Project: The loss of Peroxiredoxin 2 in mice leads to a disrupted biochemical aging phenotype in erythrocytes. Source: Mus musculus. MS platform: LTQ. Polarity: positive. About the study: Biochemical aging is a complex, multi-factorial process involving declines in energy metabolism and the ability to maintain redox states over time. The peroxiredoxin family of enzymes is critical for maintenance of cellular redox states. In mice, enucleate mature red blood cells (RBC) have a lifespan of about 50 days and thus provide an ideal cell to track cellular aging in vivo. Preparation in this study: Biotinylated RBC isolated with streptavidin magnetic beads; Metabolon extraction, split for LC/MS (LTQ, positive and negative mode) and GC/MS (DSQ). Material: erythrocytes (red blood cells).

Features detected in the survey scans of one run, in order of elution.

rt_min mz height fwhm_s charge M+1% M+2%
4.52 453.1 1.5e4 3 - - -
4.52 470.1 6.6e4 2 1 22 -
4.52 475.2 3.6e4 2 1 36 23
4.52 115.2 2.1e4 35 - - -
4.53 116.2 2.2e4 56 - - -
4.53 410.1 2.2e4 13 - - -
4.53 520.3 9.6e3 3 - - -
4.54 214.1 4.1e4 4 - - -
4.54 270.1 4.0e4 3 - - -
4.54 290.2 2.1e4 3 - - -
4.54 311.3 1.6e4 2 - - -
4.54 514.3 1.5e4 2 1 31 -
4.54 353.2 1.3e4 13 - - -
4.54 812.8 1.2e4 4 - - -
4.54 236.0 2.9e4 3 - - -
4.55 309.1 1.6e4 9 - - -
4.55 384.2 1.2e4 11 - - -
4.56 233.2 4.9e4 3 - - -
4.56 273.2 4.5e4 2 - - -
4.56 810.9 4.0e4 3 - - -
4.56 811.9 3.4e4 3 - - -
4.56 343.1 2.9e4 2 - - -
4.56 519.3 1.8e4 3 - - -
4.56 826.0 1.6e4 2 - - -
4.56 445.4 1.4e4 3 1 39 -
4.56 523.9 1.4e4 3 - - -
4.56 566.4 1.3e4 2 1 46 -
4.56 622.3 1.2e4 2 - - -
4.56 468.0 1.1e4 2 - - -
4.56 443.5 1.1e4 3 - - -
4.56 275.1 1.0e4 4 - - -
4.56 348.1 9.9e3 3 - - -
4.56 806.3 9.6e3 2 - - -
4.57 342.0 9.6e3 5 - - -
4.58 210.0 7.1e4 5 - - -
4.58 267.3 4.2e4 2 - - -
4.58 269.0 4.1e4 2 - - -
4.58 146.1 1.9e4 7 - - -
4.58 433.4 1.5e4 2 - - -
4.58 619.5 1.2e4 3 1 43 -
